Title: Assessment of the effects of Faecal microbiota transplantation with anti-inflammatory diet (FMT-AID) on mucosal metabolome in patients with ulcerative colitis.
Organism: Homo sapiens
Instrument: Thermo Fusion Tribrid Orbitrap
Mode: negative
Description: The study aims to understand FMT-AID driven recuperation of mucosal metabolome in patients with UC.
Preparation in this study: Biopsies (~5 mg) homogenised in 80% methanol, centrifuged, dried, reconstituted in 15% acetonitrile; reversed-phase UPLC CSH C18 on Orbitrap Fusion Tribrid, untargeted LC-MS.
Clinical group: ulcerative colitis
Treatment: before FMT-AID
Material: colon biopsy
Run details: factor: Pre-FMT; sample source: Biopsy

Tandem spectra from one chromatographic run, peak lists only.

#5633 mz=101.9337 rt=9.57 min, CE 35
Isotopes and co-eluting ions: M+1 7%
  56.702 <100%>
  54.546 <94%>
  53.138 <88%>
  79.139 <85%>
  51.741 <81%>
  90.094 <79%>

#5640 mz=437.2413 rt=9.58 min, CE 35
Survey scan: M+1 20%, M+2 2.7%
  61.988 <100%>
  152.995 <6%>

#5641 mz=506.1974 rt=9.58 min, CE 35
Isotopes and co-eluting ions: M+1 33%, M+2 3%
  100.933 <100%>
  130.944 <56%>
  309.279 <8%>

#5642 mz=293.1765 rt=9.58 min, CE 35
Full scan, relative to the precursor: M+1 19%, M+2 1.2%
  221.154 <100%>
  236.105 <66%>
  220.147 <46%>
  192.115 <6%>
  293.175 <6%>
  205.123 <5%>

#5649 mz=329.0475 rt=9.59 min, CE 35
  221.154 <100%>
  236.104 <87%>
  293.175 <58%>
  220.146 <29%>
  102.933 <11%>
  152.984 <6%>
  96.992 <5%>
  146.923 <5%>
  201.112 <5%>
  309.039 <4%>
  329.046 <4%>
  155.014 <4%>

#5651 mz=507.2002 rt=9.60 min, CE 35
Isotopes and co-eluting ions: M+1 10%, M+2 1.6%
  100.933 <100%>
  130.944 <50%>
  101.933 <46%>
  131.943 <23%>
  279.232 <12%>
  310.282 <7%>

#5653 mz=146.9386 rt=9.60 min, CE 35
  61.988 <100%>
  102.931 <56%>
  102.937 <22%>
  90.974 <17%>
  66.951 <16%>
  100.933 <16%>

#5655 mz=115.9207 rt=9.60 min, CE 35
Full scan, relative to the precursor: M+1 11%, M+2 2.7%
  99.925 <100%>
  115.920 <85%>

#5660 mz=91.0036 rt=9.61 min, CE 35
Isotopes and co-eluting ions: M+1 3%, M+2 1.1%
  75.381 <100%>
  57.517 <91%>
  70.347 <88%>
  79.049 <84%>
  56.009 <80%>
  60.977 <79%>

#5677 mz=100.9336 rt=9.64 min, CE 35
  100.933 <100%>
  52.538 <72%>
  50.450 <58%>
  62.535 <58%>
  50.910 <57%>
  57.574 <53%>

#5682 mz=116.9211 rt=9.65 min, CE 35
  99.925 <100%>
  100.925 <11%>

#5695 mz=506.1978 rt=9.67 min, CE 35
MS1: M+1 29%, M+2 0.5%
  100.933 <100%>
  130.944 <52%>
  309.279 <13%>

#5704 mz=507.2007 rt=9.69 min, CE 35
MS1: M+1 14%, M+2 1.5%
  100.933 <100%>
  279.232 <50%>
  130.943 <47%>
  101.933 <45%>
  310.282 <19%>
  131.943 <19%>
  152.995 <9%>
  309.279 <7%>

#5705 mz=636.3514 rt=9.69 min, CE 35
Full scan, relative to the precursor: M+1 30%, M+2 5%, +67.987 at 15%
  112.985 <100%>

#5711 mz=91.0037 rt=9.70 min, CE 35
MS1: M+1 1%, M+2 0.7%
  66.770 <100%>
  55.664 <96%>
  84.655 <96%>
  54.142 <94%>
  61.257 <93%>
  80.144 <92%>
  76.104 <82%>
  60.905 <81%>
  59.278 <79%>

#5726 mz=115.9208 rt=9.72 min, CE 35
  99.925 <100%>
  115.920 <90%>

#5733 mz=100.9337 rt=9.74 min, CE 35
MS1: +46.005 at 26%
  69.355 <100%>
  67.302 <100%>
  63.158 <98%>
  77.976 <96%>
  71.565 <93%>
  71.371 <90%>
  71.207 <89%>
  53.115 <88%>
  81.829 <86%>
  84.238 <86%>
  51.792 <84%>

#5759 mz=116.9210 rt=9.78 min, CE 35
  99.925 <100%>
  100.925 <12%>

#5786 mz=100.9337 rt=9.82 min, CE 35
  75.715 <100%>
  71.223 <96%>
  61.157 <95%>
  75.731 <88%>
  52.097 <87%>
  96.980 <86%>
  65.780 <82%>
  61.146 <78%>

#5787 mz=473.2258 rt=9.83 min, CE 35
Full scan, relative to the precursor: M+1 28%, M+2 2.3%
  277.180 <100%>
  435.248 <99%>
  437.254 <11%>
  279.186 <7%>
  205.159 <6%>
  225.149 <5%>
  100.933 <5%>
  173.081 <5%>
  111.081 <5%>
  435.213 <4%>
  96.959 <4%>

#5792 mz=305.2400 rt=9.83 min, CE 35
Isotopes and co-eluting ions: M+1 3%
  305.238 <100%>
  261.249 <12%>
  259.242 <2%>
  207.202 <2%>
  205.159 <2%>
  206.199 <1%>
  287.228 <1%>
  75.995 <1%>
  260.246 <1%>
  187.042 <1%>
  72.967 <1%>
  78.003 <1%>

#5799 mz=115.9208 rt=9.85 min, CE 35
  99.925 <100%>
  115.920 <88%>

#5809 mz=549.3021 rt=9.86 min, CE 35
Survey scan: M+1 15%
  284.267 <100%>
  481.311 <77%>
  283.263 <38%>
  196.037 <10%>
  549.298 <6%>

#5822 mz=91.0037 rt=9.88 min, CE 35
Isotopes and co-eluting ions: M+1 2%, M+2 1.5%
  64.610 <100%>
  80.112 <86%>
  60.818 <85%>
  63.880 <85%>
  54.627 <83%>

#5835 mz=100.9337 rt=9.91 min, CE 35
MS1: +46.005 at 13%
  74.097 <100%>
  86.941 <94%>
  100.933 <89%>
  83.930 <87%>

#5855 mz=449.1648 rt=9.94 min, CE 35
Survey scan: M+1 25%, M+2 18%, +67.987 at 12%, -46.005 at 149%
  405.172 <100%>
  281.248 <70%>
  100.933 <44%>
  99.925 <23%>
  180.995 <18%>
  101.933 <16%>
  404.158 <14%>
  166.979 <13%>
  114.948 <11%>
  303.232 <10%>
  100.925 <10%>
  78.958 <9%>
  227.002 <9%>
  359.167 <9%>
  255.211 <9%>
  144.923 <8%>
  89.940 <7%>
  385.177 <7%>
  355.166 <6%>
  140.964 <6%>
  257.227 <6%>
  116.928 <5%>
  305.030 <5%>
  297.152 <5%>
  357.152 <5%>
  72.938 <5%>
  253.195 <5%>
  154.979 <4%>

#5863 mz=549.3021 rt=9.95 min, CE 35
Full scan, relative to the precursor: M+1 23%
  284.266 <100%>
  481.311 <73%>
  283.263 <36%>
  196.037 <10%>
  549.297 <5%>

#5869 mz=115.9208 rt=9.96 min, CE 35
  99.925 <100%>
  115.920 <94%>

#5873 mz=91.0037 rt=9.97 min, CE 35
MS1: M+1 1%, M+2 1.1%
  75.398 <100%>
  71.976 <96%>
  71.900 <94%>
  50.839 <92%>

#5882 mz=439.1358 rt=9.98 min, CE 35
  371.219 <100%>
  303.232 <79%>
  112.985 <40%>
  395.143 <14%>
  259.242 <7%>

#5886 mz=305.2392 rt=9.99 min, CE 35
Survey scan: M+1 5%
  305.238 <100%>
  261.249 <13%>
  158.978 <4%>
  130.983 <4%>
  128.877 <4%>
  80.964 <2%>
  207.202 <2%>
  267.106 <2%>
  111.891 <2%>
  259.241 <2%>
  76.000 <2%>
  102.948 <1%>
  87.901 <1%>

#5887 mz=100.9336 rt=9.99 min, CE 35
  100.933 <100%>
  58.935 <53%>
  94.944 <49%>
  83.874 <47%>

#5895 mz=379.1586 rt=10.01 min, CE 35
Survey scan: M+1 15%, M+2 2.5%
  311.167 <100%>
  379.157 <83%>
  116.928 <76%>
  99.925 <27%>
  100.933 <22%>
  84.938 <14%>
  183.011 <10%>
  361.148 <7%>
  235.133 <6%>
  335.167 <5%>
  343.135 <5%>
  311.221 <4%>
  317.157 <4%>
  343.227 <4%>

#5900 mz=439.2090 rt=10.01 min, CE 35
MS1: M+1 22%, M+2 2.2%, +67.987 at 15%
  371.219 <100%>
  303.232 <79%>
  112.985 <42%>
  395.143 <37%>
  259.243 <11%>
  91.911 <6%>
  148.909 <6%>
  393.128 <4%>

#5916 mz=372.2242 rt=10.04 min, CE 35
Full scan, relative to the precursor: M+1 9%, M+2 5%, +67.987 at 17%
  304.235 <100%>
  372.222 <28%>
  303.231 <6%>
  260.246 <6%>
  304.255 <4%>

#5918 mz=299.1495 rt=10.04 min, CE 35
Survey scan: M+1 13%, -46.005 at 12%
  299.149 <100%>
  185.007 <50%>
  185.016 <9%>
  184.015 <9%>
  183.011 <5%>
  186.015 <5%>
  151.039 <5%>
  255.023 <3%>
  237.030 <2%>
  199.023 <2%>

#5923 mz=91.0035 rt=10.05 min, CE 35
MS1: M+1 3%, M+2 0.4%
  69.419 <100%>
  83.256 <98%>
  84.861 <97%>
  86.689 <96%>
  84.990 <96%>
  59.105 <92%>
  77.977 <88%>

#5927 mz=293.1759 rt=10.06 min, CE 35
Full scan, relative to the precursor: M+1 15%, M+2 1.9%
  293.178 <100%>
  221.154 <90%>
  96.960 <64%>
  236.104 <60%>
  220.146 <41%>
  233.103 <34%>
  192.115 <10%>
  193.159 <9%>
  79.957 <8%>
  249.185 <5%>
  177.091 <5%>
  251.113 <4%>

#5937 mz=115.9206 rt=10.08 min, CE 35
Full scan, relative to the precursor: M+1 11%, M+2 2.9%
  99.925 <100%>
  115.920 <79%>

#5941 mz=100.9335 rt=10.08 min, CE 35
  100.933 <100%>
  85.041 <47%>
  56.901 <42%>
  77.046 <40%>
  73.892 <38%>

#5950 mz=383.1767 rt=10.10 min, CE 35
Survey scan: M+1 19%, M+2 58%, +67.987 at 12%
  315.253 <100%>
  325.183 <61%>
  311.221 <37%>
  205.159 <30%>
  337.347 <27%>
  337.235 <23%>
  177.019 <18%>
  347.198 <16%>
  116.928 <15%>
  355.320 <15%>
  293.211 <15%>
  374.421 <12%>
  102.963 <11%>
  148.815 <10%>
  101.923 <9%>
  182.192 <9%>

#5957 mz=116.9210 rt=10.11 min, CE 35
  99.925 <100%>
  100.925 <11%>

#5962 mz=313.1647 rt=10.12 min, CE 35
  313.164 <100%>
  185.007 <45%>
  269.002 <21%>
  91.022 <10%>
  295.227 <9%>
  185.016 <8%>
  184.014 <8%>
  185.117 <7%>
  186.015 <5%>
  199.133 <4%>
  183.011 <4%>
  241.006 <4%>
  213.012 <3%>
  267.195 <2%>
  127.112 <2%>
  223.027 <2%>
  199.022 <2%>
  277.216 <2%>
  215.128 <2%>

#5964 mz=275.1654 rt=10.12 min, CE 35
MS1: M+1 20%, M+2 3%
  275.166 <100%>
  231.174 <49%>
  79.957 <44%>
  80.964 <8%>
  119.988 <5%>
  175.112 <3%>
  131.903 <2%>

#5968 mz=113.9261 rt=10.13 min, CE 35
  97.931 <100%>
  113.926 <82%>
  93.870 <9%>

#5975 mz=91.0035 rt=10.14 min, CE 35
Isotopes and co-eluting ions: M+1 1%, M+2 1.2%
  83.082 <100%>
  55.424 <96%>
  67.867 <93%>
  66.143 <90%>

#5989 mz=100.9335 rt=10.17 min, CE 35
  67.328 <100%>
  83.655 <99%>
  52.866 <98%>
  77.199 <95%>
  93.324 <84%>
  80.857 <84%>
  69.898 <78%>

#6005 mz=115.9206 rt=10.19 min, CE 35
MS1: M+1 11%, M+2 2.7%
  99.925 <100%>
  115.920 <89%>

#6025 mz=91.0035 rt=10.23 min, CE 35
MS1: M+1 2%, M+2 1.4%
  84.448 <100%>
  67.548 <97%>
  78.391 <82%>
  55.139 <82%>
  57.369 <77%>
  54.911 <77%>
  73.013 <77%>
  55.031 <77%>

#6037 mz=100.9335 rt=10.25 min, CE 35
  100.933 <100%>
  52.591 <93%>
  62.759 <74%>
  56.313 <73%>
  85.606 <73%>
  71.801 <73%>
  76.740 <73%>
  75.576 <72%>
  57.579 <70%>
  50.672 <69%>
  55.331 <69%>
  60.309 <68%>
  95.869 <67%>

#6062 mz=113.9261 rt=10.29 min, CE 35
  97.931 <100%>
  113.926 <83%>
  52.714 <13%>
  54.186 <12%>
  52.415 <11%>
  88.676 <11%>
  81.522 <11%>
  88.601 <11%>
  101.225 <10%>
  54.759 <10%>
  87.468 <10%>
